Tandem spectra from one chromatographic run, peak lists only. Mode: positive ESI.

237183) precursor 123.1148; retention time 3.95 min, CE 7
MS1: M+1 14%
108.091 2
109.056 1
109.089 1
123.115 100

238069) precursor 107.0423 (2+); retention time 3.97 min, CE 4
105.068 3
109.064 99
109.099 100
111.041 17
111.093 3

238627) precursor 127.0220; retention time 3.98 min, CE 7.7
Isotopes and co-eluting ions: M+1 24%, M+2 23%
100.021 20
100.073 44
102.044 18
109.027 15
110.095 26
112.953 18
127.021 100

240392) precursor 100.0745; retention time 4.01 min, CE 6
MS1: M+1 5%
100.074 100

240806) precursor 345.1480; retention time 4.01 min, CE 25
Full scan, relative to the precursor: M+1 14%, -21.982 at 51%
102.090 14
123.028 1
123.115 3
135.077 1
152.022 1
175.105 1
184.169 2
327.960 1
345.148 100

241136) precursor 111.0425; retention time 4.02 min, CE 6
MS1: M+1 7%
110.092 1
111.043 100
111.079 3
111.135 1

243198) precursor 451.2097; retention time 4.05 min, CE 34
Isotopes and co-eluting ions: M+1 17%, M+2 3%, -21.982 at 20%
102.090 10
230.133 1
395.169 2
433.186 1
451.208 100

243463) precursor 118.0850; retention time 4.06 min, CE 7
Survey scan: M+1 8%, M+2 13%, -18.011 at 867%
101.013 1
118.085 100

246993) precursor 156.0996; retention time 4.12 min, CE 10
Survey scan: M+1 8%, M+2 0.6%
110.095 11
111.103 1
112.086 2
156.100 100

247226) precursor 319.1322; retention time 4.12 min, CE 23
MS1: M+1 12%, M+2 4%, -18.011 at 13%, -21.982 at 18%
107.083 2
110.095 1
111.078 2
115.037 1
124.112 2
126.075 2
128.067 4
132.078 4
139.084 2
143.067 1
169.030 2
172.017 2
180.094 1
204.884 1
225.136 1
227.090 2
242.136 2
248.090 2
255.109 1
256.091 1
259.121 2
261.127 45
262.130 4
263.094 1
273.129 2
283.108 1
301.117 2
319.132 100

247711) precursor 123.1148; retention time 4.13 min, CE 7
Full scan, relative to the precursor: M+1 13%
105.064 2
105.953 3
123.115 100

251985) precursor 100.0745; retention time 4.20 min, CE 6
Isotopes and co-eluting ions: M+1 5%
100.074 100

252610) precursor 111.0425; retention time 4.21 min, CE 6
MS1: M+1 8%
110.094 6
111.042 100
111.079 19
111.099 7

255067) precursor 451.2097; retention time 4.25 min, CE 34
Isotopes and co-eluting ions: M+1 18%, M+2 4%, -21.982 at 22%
102.091 5
111.103 4
133.098 2
146.074 1
168.072 2
171.072 3
451.209 100

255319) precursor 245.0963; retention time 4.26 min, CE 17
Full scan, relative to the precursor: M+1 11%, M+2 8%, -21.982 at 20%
100.069 2
109.100 4
112.034 2
113.093 3
116.067 7
118.063 9
123.078 3
128.024 3
129.996 2
143.069 6
144.078 16
146.058 100
154.068 2
154.123 3
155.059 2
155.081 2
159.084 1
170.059 6
175.106 2
180.965 3
181.101 2
185.909 3
185.998 2
188.068 80
188.122 7
189.070 2
199.083 4
245.095 88

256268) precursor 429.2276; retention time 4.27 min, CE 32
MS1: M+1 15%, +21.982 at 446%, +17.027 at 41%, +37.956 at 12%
101.020 10
101.055 10
102.087 46
111.043 81
112.047 23
112.085 59
113.057 100
135.072 9
139.100 18
147.075 30
155.068 29
156.072 15
183.075 17
186.908 17
191.006 12
193.012 18
223.093 31
237.118 9
249.832 9
271.096 22
271.228 21
293.094 8
320.935 16
333.015 17
342.021 12
364.211 16
368.236 11
371.089 26

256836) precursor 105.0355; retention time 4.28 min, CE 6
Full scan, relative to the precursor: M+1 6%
103.053 4
105.035 100

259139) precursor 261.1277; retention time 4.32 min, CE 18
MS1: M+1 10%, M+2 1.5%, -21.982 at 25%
202.122 1
216.125 1
261.128 100

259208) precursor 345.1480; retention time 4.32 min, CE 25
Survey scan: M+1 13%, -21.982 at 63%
101.022 3
101.077 1
102.090 34
103.093 2
123.114 6
124.117 2
128.106 4
145.044 2
173.074 1
220.162 1
241.151 2
287.115 1
345.148 100

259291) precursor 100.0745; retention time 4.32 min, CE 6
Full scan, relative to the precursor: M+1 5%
100.039 2
100.074 100

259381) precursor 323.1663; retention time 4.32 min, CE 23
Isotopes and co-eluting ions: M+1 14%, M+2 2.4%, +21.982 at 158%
101.058 7
107.066 20
111.042 100
113.059 5
114.066 6
125.058 14
127.032 9
129.053 13
131.067 10
133.084 9
137.059 10
140.076 7
149.078 7
155.069 34
156.072 4
160.037 10
160.107 2
163.107 9
175.096 4
178.887 7
189.970 10
199.093 5
261.127 9
304.146 2
307.038 8

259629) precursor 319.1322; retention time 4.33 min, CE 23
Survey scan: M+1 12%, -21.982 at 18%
101.056 2
102.090 2
107.083 2
112.085 3
115.072 1
123.113 1
125.057 1
128.070 1
145.061 2
159.049 2
159.093 2
160.897 1
182.153 1
204.984 2
217.083 1
217.100 2
231.091 1
245.110 2
261.127 40
262.130 3
303.134 4
319.133 100

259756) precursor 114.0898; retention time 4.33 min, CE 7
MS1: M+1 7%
114.021 1
114.090 100

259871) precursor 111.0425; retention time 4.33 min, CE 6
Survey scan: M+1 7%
110.095 6
111.043 100
111.079 11
111.103 2

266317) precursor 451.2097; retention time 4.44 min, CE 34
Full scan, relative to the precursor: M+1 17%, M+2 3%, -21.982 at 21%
148.021 1
165.047 1
170.974 1
178.119 3
261.127 2
389.176 1
389.228 1
451.209 100

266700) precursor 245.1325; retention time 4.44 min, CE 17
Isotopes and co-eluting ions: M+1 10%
102.091 3
104.067 1
116.068 2
117.057 1
118.062 7
118.085 3
126.091 4
129.996 2
130.083 4
130.118 2
131.087 2
133.981 2
142.061 3
144.079 18
146.058 71
146.970 2
147.111 2
159.086 2
160.074 2
163.097 2
170.055 3
188.068 63
189.056 2
201.073 2
201.096 2
203.102 4
203.133 1
245.133 100

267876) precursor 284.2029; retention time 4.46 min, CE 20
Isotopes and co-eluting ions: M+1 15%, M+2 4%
106.070 6
108.081 5
114.055 6
114.089 11
123.114 41
126.053 6
130.061 5
133.084 14
139.083 6
142.062 7
142.083 53
143.088 6
154.021 26
155.116 7
156.099 10
168.136 6
169.094 5
178.020 6
178.038 5
180.016 7
180.034 7
182.015 100
183.018 9
186.052 5
213.119 7
224.026 41
225.028 15
237.156 5

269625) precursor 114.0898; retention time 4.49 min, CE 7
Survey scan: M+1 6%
114.090 100
114.129 2
114.148 2

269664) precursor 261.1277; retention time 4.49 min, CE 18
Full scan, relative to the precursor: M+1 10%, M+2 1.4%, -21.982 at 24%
107.083 2
200.102 2
205.120 1
230.107 1
261.128 100

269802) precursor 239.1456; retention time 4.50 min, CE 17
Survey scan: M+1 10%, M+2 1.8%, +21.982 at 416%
108.076 6
119.044 10
119.082 5
121.062 2
123.044 7
133.084 100
134.091 29
138.961 12
158.970 7
168.099 27
168.135 1
177.112 9
177.225 2
193.129 10
239.148 7

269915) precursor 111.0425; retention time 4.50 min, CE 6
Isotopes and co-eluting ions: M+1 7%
110.097 3
111.042 100
111.079 20

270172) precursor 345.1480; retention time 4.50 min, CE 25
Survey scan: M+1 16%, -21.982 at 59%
101.070 2
102.090 78
103.093 2
107.083 1
123.114 22
124.116 2
128.105 11
133.965 1
145.049 2
182.077 1
185.169 2
229.865 2
241.037 1
249.139 1
269.146 2
285.163 1
286.163 1
287.106 1
299.134 2
327.192 2
345.148 100

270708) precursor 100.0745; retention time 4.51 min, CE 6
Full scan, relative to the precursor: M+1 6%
100.074 100

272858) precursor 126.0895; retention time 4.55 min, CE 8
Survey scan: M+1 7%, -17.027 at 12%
107.040 2
109.063 14
110.067 1
112.074 1
124.035 2
126.089 100

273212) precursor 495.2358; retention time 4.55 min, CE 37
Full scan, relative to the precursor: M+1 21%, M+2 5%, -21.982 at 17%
103.092 1
141.071 1
143.007 1
177.126 2
177.144 1
197.064 1
246.984 1
251.127 2
258.835 2
293.121 1
303.983 1
326.103 1
334.126 1
378.080 2
451.199 1
463.945 1
495.235 100

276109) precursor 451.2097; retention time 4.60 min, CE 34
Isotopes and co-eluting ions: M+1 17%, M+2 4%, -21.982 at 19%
114.089 3
164.927 3
224.082 2
310.146 2
352.103 2
449.197 1
451.208 100

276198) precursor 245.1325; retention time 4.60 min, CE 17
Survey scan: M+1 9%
102.088 4
106.057 2
112.074 7
116.038 2
116.068 6
117.068 1
118.063 6
123.107 2
130.062 3
132.887 1
138.063 1
142.125 2
143.067 1
144.078 9
145.012 4
146.057 32
167.891 2
169.085 1
171.058 1
172.106 3
182.119 1
184.094 2
187.092 1
188.067 28
189.022 2
189.067 2
211.994 3
245.132 100

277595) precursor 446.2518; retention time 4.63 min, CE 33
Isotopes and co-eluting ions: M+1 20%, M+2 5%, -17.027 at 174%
101.020 11
102.090 100
103.073 4
107.069 8
107.084 3
109.064 8
110.095 4
111.041 31
112.045 6
117.054 5
123.115 19
124.073 4
125.123 4
128.105 4
129.053 3
133.084 6
145.047 21
161.018 4
188.086 3
195.123 3
202.105 9
215.088 4
217.132 4
243.119 3
246.132 7
271.159 3
312.033 5
389.169 4

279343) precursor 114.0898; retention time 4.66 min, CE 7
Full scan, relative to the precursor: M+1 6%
114.090 100

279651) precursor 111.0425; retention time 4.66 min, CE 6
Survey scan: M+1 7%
110.099 1
110.997 1
111.042 100
111.079 15

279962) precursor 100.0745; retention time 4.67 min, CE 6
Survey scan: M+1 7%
100.052 2
100.074 100

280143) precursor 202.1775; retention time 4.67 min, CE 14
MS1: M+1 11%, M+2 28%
100.075 2
101.058 3
101.097 2
102.089 77
105.066 5
113.962 3
113.977 2
114.128 2
114.983 2
123.114 15
124.116 2
131.114 4
141.124 2
143.000 5
143.113 4
144.097 2
145.022 3
145.128 2
146.115 4
157.126 4
158.062 3
158.126 3
159.089 3
159.115 2
160.110 3
170.059 2
186.112 2
202.177 100

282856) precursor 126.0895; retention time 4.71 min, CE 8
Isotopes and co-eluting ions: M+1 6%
108.067 1
108.080 1
109.063 22
110.066 3
126.090 100

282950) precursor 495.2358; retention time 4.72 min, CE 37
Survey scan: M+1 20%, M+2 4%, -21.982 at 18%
102.090 1
130.056 2
149.056 1
451.207 1
495.236 100

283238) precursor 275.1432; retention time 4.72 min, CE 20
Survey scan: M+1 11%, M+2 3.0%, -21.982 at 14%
100.049 1
105.071 2
112.959 1
113.057 4
127.108 2
128.066 1
131.043 1
136.094 2
144.077 2
151.071 2
155.086 1
158.970 1
159.972 1
175.071 1
177.088 1
184.880 1
188.085 1
205.143 1
223.109 1
231.133 2
235.164 1
242.087 1
257.196 1
275.143 100

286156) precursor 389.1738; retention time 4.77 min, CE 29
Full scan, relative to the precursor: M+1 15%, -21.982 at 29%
102.090 2
123.117 1
125.094 1
139.006 1
170.152 2
179.064 1
199.108 1
202.087 1
220.127 1
221.058 1
223.145 1
269.057 1
324.169 1
387.248 1
389.172 100

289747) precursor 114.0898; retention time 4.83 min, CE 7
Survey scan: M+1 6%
114.090 100
114.148 1

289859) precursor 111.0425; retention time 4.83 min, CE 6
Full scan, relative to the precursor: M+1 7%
111.042 100
111.078 14

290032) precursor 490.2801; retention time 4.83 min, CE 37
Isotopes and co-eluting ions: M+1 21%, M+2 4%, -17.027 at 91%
102.087 8
103.035 5
109.063 8
111.042 55
112.044 8
113.058 53
125.059 6
127.075 4
128.078 4
129.053 5
129.081 2
131.069 14
133.084 18
137.058 4
143.067 3
155.069 100
176.103 7
189.056 3
189.127 2
195.121 6
199.093 7
223.062 10
243.118 21
244.126 13
251.117 4
261.126 5
331.128 3
356.808 2

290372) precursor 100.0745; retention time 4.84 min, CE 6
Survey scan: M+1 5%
100.033 3
100.074 100
100.108 2

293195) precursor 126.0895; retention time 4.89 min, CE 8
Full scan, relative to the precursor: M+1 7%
109.063 5
110.069 2
126.090 100

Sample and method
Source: Homo sapiens
Instrument: Agilent 6550 QTOF
Material: follicular fluid
Method: RPLC positive mode
Sample: fertility status: Control; sample source: Follicular fluid
Dataset: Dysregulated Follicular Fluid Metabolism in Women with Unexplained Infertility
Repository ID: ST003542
